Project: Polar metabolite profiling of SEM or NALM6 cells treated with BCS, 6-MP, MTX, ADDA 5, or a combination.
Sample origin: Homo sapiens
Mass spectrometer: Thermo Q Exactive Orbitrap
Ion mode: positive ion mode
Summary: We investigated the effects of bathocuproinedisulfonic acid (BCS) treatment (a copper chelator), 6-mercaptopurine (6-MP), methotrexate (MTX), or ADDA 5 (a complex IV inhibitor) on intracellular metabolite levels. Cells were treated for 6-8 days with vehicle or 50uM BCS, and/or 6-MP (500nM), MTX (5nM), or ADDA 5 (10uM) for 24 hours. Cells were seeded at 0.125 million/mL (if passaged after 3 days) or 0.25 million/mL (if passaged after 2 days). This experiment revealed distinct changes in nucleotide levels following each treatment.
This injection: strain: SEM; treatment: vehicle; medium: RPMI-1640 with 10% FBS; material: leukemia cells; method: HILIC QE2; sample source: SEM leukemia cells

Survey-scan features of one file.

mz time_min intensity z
979.765 18.74 4.6e5 -
815.746 18.74 4.3e5 -
528.854 18.74 4.3e5 -
169.980 18.74 4.2e5 -
689.772 18.74 4.0e5 -
976.665 18.74 3.9e5 -
393.863 18.74 3.8e5 -
991.759 18.74 3.6e5 -
842.801 18.74 3.3e5 -
949.266 18.74 3.1e5 -
719.302 18.74 3.0e5 -
234.077 18.74 2.7e5 -
919.737 18.74 2.7e5 -
686.329 18.74 2.7e5 -
656.830 18.74 2.6e5 -
750.302 18.74 2.3e5 -
559.855 18.74 2.3e5 -
542.321 18.74 1.9e5 -
85.219 18.74 1.8e5 -
70.315 18.74 1.6e5 -
79.647 18.74 1.3e5 -
623.828 18.77 1.2e6 -
665.819 18.77 1.2e6 -
612.837 18.77 1.1e6 -
864.783 18.77 1.0e6 -
643.837 18.77 9.2e5 -
870.700 18.77 8.8e5 -
729.792 18.77 8.7e5 -
749.801 18.77 8.4e5 -
398.840 18.77 7.8e5 -
811.802 18.77 7.6e5 -
667.792 18.77 7.1e5 -
853.792 18.77 6.8e5 -
398.884 18.77 5.6e5 -
855.763 18.77 5.5e5 -
674.836 18.77 5.2e5 -
897.755 18.77 4.6e5 -
438.832 18.77 4.2e5 -
294.873 18.77 3.7e5 -
887.265 18.77 3.6e5 -
250.949 18.77 3.2e5 -
834.285 18.77 3.1e5 -
400.837 18.77 2.7e5 -
77.640 18.77 2.1e5 -
158.165 18.79 1.1e6 -
685.828 18.79 1.1e6 -
950.737 18.79 1.0e6 -
769.810 18.79 9.1e5 -
802.783 18.79 9.0e5 -
157.083 18.79 8.5e5 -
687.800 18.79 8.1e5 -
711.755 18.79 7.9e5 -
866.758 18.79 7.7e5 -
932.703 18.79 7.6e5 -
583.810 18.79 7.5e5 -
848.718 18.79 7.3e5 -
413.859 18.79 6.5e5 -
751.772 18.79 4.8e5 -
835.755 18.79 4.7e5 -
824.764 18.79 4.1e5 -
504.805 18.79 4.1e5 -
700.767 18.79 3.4e5 -
666.321 18.79 3.2e5 -
655.330 18.79 3.1e5 -
70.754 18.79 3.0e5 -
72.081 18.79 2.9e5 -
677.310 18.79 2.8e5 -
739.311 18.79 2.7e5 2
593.330 18.79 2.7e5 -
823.294 18.79 2.6e5 2
213.146 18.79 2.5e5 -
971.248 18.79 2.3e5 -
531.330 18.79 2.2e5 -
75.200 18.79 2.1e5 -
467.342 18.79 1.8e5 -
86.974 18.79 1.8e5 -
918.767 18.79 1.6e5 -
647.782 18.79 1.5e5 -
100.752 18.79 1.3e5 -
89.416 18.79 1.3e5 -
707.810 18.81 1.2e6 -
694.846 18.81 1.0e6 -
625.786 18.81 9.6e5 -
954.684 18.81 9.2e5 -
234.908 18.81 8.9e5 -
727.819 18.81 8.4e5 -
554.813 18.81 7.6e5 -
477.846 18.81 6.6e5 -
959.756 18.81 6.2e5 -
939.747 18.81 5.3e5 -
526.831 18.81 5.1e5 -
340.864 18.81 4.7e5 -
758.818 18.81 3.3e5 -
519.821 18.81 3.1e5 -
885.795 18.81 2.8e5 -
193.131 18.81 2.7e5 -
926.783 18.81 2.5e5 -
70.753 18.81 1.8e5 -
111.055 18.81 1.7e5 -
696.819 18.84 1.2e6 -
780.801 18.84 1.0e6 -
718.801 18.84 1.0e6 -
274.898 18.84 9.0e5 -
875.774 18.84 8.2e5 -
740.782 18.84 6.5e5 -
655.831 18.84 6.1e5 -
610.864 18.84 5.5e5 -
319.903 18.84 5.3e5 -
699.795 18.84 4.3e5 1
804.727 18.84 3.9e5 -
890.702 18.84 3.9e5 -
358.918 18.84 3.8e5 -
908.745 18.84 3.4e5 -
862.809 18.84 3.2e5 -
708.311 18.84 3.1e5 -
877.746 18.84 3.0e5 -
462.877 18.84 2.6e5 -
946.791 18.84 2.5e5 -
306.263 18.84 2.3e5 -
907.275 18.84 1.6e5 -
91.421 18.84 1.6e5 -
357.908 18.84 1.6e5 -
84.970 18.84 1.5e5 -
82.089 18.84 1.4e5 -
656.801 18.86 1.0e6 -
603.819 18.86 8.6e5 -
678.768 18.86 7.3e5 -
128.965 18.86 4.8e5 -
762.763 18.86 4.1e5 -
793.765 18.86 4.1e5 -
413.265 18.86 4.0e5 -
170.950 18.86 3.3e5 -
781.302 18.86 2.9e5 -
425.287 18.86 2.4e5 -
773.754 18.86 2.1e5 -
274.925 18.89 8.5e5 -
466.855 18.89 4.4e5 -
970.745 18.89 4.1e5 -
128.940 18.89 3.7e5 -
128.915 18.89 3.5e5 -
699.768 18.89 3.5e5 -
170.096 18.89 2.4e5 -
500.330 18.89 2.4e5 -
248.931 18.89 2.2e5 -
315.936 18.89 1.8e5 -
356.913 18.91 4.2e5 -
783.776 18.91 3.7e5 -
859.709 18.91 2.6e5 -
163.112 18.91 2.3e5 -
125.071 18.94 1.5e5 -
84.963 18.96 3.8e5 -
75.100 18.96 1.1e5 -
237.164 18.98 1.6e5 -
213.160 19.01 1.9e5 -
199.144 19.01 1.3e5 -
161.096 19.01 1.2e5 -
128.924 19.01 1.1e5 -
128.980 19.01 9.8e4 -
72.081 19.03 1.8e5 -
226.936 19.06 1.8e5 -
277.199 19.06 1.7e5 -
164.920 19.06 1.6e5 -
101.071 19.06 1.2e5 -
178.123 19.06 9.3e4 -
191.164 19.08 1.8e5 -
74.060 19.08 1.3e5 -
204.913 19.08 1.3e5 -
141.139 19.08 1.0e5 -
135.102 19.11 8.2e5 -
136.062 19.11 1.9e5 -
214.090 19.11 1.5e5 -
203.223 19.11 1.3e5 -
135.080 19.13 5.4e5 -
296.131 19.13 1.5e5 -
140.971 19.13 1.2e5 -
941.718 19.13 9.5e4 -
180.964 19.15 2.0e5 -
420.331 19.18 1.7e5 -
228.232 19.20 1.0e5 -
160.901 19.25 5.8e5 -
144.982 19.25 1.3e5 -
736.747 19.25 1.1e5 -
462.820 19.28 6.9e5 1
502.812 19.28 4.6e5 -
568.784 19.28 4.2e5 -
674.747 19.28 2.1e5 -
608.776 19.28 2.0e5 -
630.783 19.28 1.5e5 -
652.766 19.28 1.3e5 -
692.783 19.28 1.3e5 -
546.803 19.28 1.3e5 -
714.765 19.28 1.1e5 -
327.008 19.28 1.0e5 -
780.711 19.28 9.9e4 -
396.848 19.30 9.8e5 1
224.912 19.30 1.7e5 -
440.838 19.30 1.6e5 -
418.856 19.30 1.6e5 -
228.196 19.30 1.4e5 -
608.802 19.30 1.3e5 -
524.820 19.30 1.1e5 -
670.802 19.30 1.1e5 -
330.876 19.30 9.6e4 -
586.820 19.30 9.3e4 -
184.920 19.33 9.3e5 -
584.758 19.33 2.7e5 -
518.786 19.33 2.6e5 -
334.874 19.33 1.8e5 -
690.721 19.33 1.3e5 -
138.919 19.33 1.1e5 -
624.749 19.33 1.1e5 -
190.050 19.33 9.8e4 -
144.922 19.33 9.6e4 -
646.757 19.33 9.5e4 -
624.775 19.33 9.4e4 -
162.899 19.36 1.2e6 -
94.930 19.36 9.2e5 -
372.829 19.36 7.7e5 -
412.822 19.36 5.7e5 -
478.794 19.36 4.6e5 -
600.732 19.36 1.8e5 -
456.812 19.36 1.1e5 -
434.830 19.36 1.1e5 -
662.732 19.36 9.7e4 -
414.820 19.36 9.4e4 -
540.794 19.36 9.3e4 -
494.768 19.38 3.9e5 -
534.760 19.38 1.6e5 -
350.847 19.38 1.4e5 -
374.827 19.38 1.1e5 -
578.751 19.38 9.8e4 -
388.803 19.41 5.7e5 -
428.796 19.41 4.7e5 -
268.863 19.41 2.5e5 -
616.705 19.41 1.6e5 -
550.734 19.41 1.5e5 -
80.954 19.41 1.2e5 -
472.786 19.41 1.0e5 -
430.794 19.41 9.5e4 -
78.956 19.43 1.2e6 -
322.832 19.43 9.1e5 -
510.742 19.43 3.1e5 -
390.801 19.43 1.3e5 -
450.804 19.43 1.2e5 -
632.679 19.43 1.2e5 -
202.892 19.43 1.1e5 -
200.894 19.46 6.8e5 -
444.770 19.46 3.4e5 -
324.830 19.46 2.2e5 -
366.821 19.46 1.3e5 -
488.760 19.46 1.1e5 -
446.768 19.46 9.4e4 -
404.777 19.48 4.9e5 -
406.775 19.48 1.3e5 -
566.707 19.48 1.0e5 -
526.716 19.51 2.7e5 -
460.744 19.51 2.6e5 -
250.051 19.51 1.6e5 -
466.778 19.51 1.2e5 -
160.908 19.51 9.5e4 -
284.837 19.53 3.2e5 -
504.735 19.53 1.2e5 -
462.742 19.53 1.1e5 -
544.688 19.53 1.0e5 -
216.868 19.56 5.0e5 -
542.690 19.56 2.2e5 -
422.749 19.56 1.5e5 -
260.857 19.56 1.2e5 -
338.806 19.58 8.1e5 -
420.751 19.58 4.2e5 -
476.718 19.58 2.2e5 -
340.804 19.58 2.1e5 -
544.753 19.58 1.1e5 -
96.928 19.61 4.7e5 -
300.811 19.61 3.8e5 -
356.778 19.61 2.2e5 -
158.154 19.61 1.7e5 -
180.872 19.61 1.5e5 -
332.162 19.61 1.3e5 -
218.866 19.61 1.2e5 -
482.752 19.61 1.1e5 -
582.707 19.61 9.4e4 -
429.239 19.61 9.1e4 -
354.779 19.64 6.0e5 -
436.725 19.64 2.7e5 -
558.663 19.64 1.7e5 -
232.842 19.66 1.7e5 -
382.795 19.66 1.4e5 -
276.831 19.66 1.2e5 -
438.723 19.66 1.1e5 -
560.726 19.66 1.1e5 -
314.787 19.69 5.5e5 -
370.753 19.69 2.0e5 -
316.785 19.69 2.0e5 -
398.769 19.69 1.5e5 -
520.709 19.69 1.2e5 -
492.692 19.69 1.1e5 -
478.716 19.69 1.1e5 -
574.637 19.69 9.8e4 -
372.752 19.69 9.1e4 -
498.726 19.71 1.1e5 -
131.086 19.74 5.3e5 -
239.139 19.84 1.3e5 -
212.095 19.87 9.3e5 1
226.180 19.87 2.7e5 -
89.060 19.87 1.4e5 -
88.076 19.89 6.8e5 -
171.113 19.97 2.5e5 1
510.742 19.97 1.6e5 -
143.040 19.97 1.6e5 -
